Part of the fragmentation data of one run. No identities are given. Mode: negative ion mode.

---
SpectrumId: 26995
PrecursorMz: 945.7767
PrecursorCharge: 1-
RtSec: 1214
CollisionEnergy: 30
mz: [709.3095, 251.7286, 136.6414, 115.1751]
I: [96, 93, 88, 100]

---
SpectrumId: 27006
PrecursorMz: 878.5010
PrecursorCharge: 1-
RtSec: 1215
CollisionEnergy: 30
mz: [479.4757, 445.9676, 229.8710, 165.6888]
I: [100, 73, 71, 79]

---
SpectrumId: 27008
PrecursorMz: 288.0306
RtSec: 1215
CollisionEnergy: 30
mz: [229.9885, 228.9805, 227.9733, 203.9731, 185.9621, 59.0138]
I: [1, 4, 15, 12, 6, 100]

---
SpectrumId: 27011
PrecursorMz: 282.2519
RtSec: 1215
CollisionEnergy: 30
mz: [282.2516, 201.0265, 156.5839, 108.9166, 100.6709, 71.2036]
I: [100, 7, 6, 6, 5, 7]

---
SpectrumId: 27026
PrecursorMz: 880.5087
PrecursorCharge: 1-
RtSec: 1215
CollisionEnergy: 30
mz: [556.2934, 482.1707, 461.9164, 393.0282, 301.2200, 281.2494, 241.2164, 132.9836, 117.0198, 98.9830]
I: [38, 37, 31, 34, 33, 100, 37, 36, 29, 33]

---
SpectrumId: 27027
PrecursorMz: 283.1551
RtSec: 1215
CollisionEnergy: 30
mz: [283.3471, 283.2644, 283.1986]
I: [1, 100, 1]

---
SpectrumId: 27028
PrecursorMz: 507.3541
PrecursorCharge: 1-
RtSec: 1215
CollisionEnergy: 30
mz: [406.8325, 70.8923, 59.0137]
I: [19, 18, 100]

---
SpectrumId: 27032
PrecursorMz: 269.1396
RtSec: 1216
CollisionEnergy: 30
mz: [53.4860]
I: [100]

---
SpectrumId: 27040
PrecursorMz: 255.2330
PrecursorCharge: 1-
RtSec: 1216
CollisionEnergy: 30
mz: [255.2328, 173.0454]
I: [100, 1]

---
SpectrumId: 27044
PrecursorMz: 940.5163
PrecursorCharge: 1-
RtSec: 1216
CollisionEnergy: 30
mz: [637.9861, 286.1811, 203.7794, 121.0294]
I: [8, 7, 8, 100]

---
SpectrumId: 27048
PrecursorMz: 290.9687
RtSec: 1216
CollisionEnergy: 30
mz: [151.8870, 93.0853, 61.9883, 59.0139]
I: [6, 5, 100, 14]

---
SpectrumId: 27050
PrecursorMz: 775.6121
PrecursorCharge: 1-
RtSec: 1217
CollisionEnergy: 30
mz: [716.5959, 715.5942, 702.5339, 534.0386, 405.2922, 93.1128, 89.0510]
I: [18, 100, 8, 9, 8, 7, 7]

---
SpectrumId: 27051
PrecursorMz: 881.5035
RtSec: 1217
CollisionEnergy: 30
mz: [766.8572, 635.6682, 545.2412, 375.0208, 281.2505, 279.2328, 267.2342]
I: [39, 36, 39, 35, 100, 45, 50]

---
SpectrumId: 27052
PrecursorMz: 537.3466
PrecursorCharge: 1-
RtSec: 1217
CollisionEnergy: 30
mz: [477.3274, 244.2568, 59.0139]
I: [67, 28, 100]

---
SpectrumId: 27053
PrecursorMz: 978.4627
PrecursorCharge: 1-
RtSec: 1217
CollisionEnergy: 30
mz: [545.1739, 456.8430, 158.9753, 121.9068]
I: [96, 82, 81, 100]

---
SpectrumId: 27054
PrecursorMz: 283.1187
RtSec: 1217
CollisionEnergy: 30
mz: [83.0502]
I: [100]

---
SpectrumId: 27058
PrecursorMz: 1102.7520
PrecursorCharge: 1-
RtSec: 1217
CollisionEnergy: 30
mz: [697.7098, 525.9948, 522.8976, 298.7204, 283.2641, 222.1910, 130.8402, 130.8278]
I: [28, 29, 26, 23, 100, 24, 24, 27]

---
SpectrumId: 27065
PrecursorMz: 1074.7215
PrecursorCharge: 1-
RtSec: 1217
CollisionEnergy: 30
mz: [985.8547, 396.8040, 255.2337, 253.9349]
I: [32, 33, 100, 30]

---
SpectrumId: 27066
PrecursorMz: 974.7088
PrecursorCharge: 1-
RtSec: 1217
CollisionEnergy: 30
mz: [479.4545, 197.3684, 159.4485, 119.5067]
I: [100, 81, 90, 92]

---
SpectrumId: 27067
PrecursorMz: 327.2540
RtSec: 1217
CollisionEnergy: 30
mz: [327.2564, 247.2628, 153.1307, 59.0139, 57.0699]
I: [100, 21, 24, 54, 20]

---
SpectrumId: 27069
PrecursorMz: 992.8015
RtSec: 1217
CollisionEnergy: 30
mz: [992.8027, 279.2345]
I: [34, 100]

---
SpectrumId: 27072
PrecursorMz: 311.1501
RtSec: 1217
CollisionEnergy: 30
mz: [267.1961, 223.2073, 98.0245]
I: [63, 100, 40]

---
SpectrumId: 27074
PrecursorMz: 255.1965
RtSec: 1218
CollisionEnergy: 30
mz: [255.1995, 173.0457]
I: [100, 13]

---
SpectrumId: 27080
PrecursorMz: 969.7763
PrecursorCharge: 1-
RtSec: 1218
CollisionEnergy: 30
mz: [729.8137, 498.2899, 267.2368, 260.3559]
I: [96, 100, 88, 98]

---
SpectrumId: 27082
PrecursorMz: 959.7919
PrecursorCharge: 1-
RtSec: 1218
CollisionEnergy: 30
mz: [710.0588, 317.9055, 131.9182]
I: [98, 88, 100]

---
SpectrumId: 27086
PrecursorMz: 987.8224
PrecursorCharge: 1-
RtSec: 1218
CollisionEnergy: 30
mz: [230.9381, 192.5078, 105.4145]
I: [97, 100, 95]

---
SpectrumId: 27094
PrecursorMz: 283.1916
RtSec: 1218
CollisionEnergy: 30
mz: [283.2643]
I: [100]

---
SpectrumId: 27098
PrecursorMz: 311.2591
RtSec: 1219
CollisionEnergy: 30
mz: [311.2592, 267.1973, 223.2080, 112.9257, 98.0247]
I: [56, 78, 100, 28, 29]

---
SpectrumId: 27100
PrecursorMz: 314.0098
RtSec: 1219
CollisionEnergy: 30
mz: [253.9873, 130.9237, 91.0223, 87.0089, 59.0138]
I: [43, 37, 100, 80, 64]

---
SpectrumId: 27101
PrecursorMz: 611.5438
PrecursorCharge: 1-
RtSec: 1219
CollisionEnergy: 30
mz: [100.8074, 98.5024, 76.8073]
I: [79, 78, 100]

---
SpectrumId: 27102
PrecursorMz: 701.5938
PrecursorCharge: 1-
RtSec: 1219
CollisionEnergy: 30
mz: [642.5695, 641.5706, 334.0563, 103.0085]
I: [26, 100, 21, 24]

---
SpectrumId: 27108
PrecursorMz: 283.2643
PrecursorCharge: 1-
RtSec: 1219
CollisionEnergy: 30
mz: [283.3469, 283.2643, 283.1980]
I: [1, 100, 1]

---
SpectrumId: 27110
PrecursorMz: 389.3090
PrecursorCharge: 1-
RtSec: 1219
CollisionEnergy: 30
mz: [369.2799, 87.0086, 59.0139]
I: [1, 1, 100]

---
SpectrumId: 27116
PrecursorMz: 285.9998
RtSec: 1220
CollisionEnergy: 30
mz: [213.8675, 201.9798, 59.0139]
I: [10, 13, 100]

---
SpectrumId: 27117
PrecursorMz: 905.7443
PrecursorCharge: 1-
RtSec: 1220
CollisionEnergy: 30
mz: [625.8013, 209.0473, 181.9816, 162.0310]
I: [97, 84, 95, 100]

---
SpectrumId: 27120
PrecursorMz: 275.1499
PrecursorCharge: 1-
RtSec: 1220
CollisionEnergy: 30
mz: [275.1521, 102.4735, 67.4155, 59.0141, 57.8829]
I: [100, 36, 38, 62, 36]

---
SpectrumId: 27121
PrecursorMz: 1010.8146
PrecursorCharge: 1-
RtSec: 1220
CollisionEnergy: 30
mz: [1010.8250, 629.0079, 445.7656, 295.2650, 282.2497, 281.2485, 267.2331, 264.0968, 129.1612]
I: [63, 12, 16, 28, 17, 100, 58, 14, 12]

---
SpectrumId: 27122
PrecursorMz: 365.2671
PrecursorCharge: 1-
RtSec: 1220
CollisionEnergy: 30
mz: [283.2644, 190.9178, 133.6350, 101.3281, 100.2671, 76.6600, 59.0139, 57.8122, 55.7941]
I: [100, 12, 13, 12, 12, 12, 15, 15, 12]

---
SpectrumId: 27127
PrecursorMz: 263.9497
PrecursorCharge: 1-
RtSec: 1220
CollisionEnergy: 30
mz: [223.4040, 101.6011, 99.2042, 76.1726, 63.8871, 52.2093]
I: [92, 100, 94, 96, 86, 92]

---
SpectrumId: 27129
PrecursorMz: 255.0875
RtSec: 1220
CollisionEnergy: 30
mz: [173.0451]
I: [100]

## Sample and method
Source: Caenorhabditis elegans
MS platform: Thermo Orbitrap ID-X Tribrid
Sample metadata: method: negative mode lipidomics, C18; genotype: wild type; time: day 1 adult; medium: NGM plates with OP50, 51 mM NaCl; material: whole worms (day 1 adults); sample source: C.Elegans tissue
Study: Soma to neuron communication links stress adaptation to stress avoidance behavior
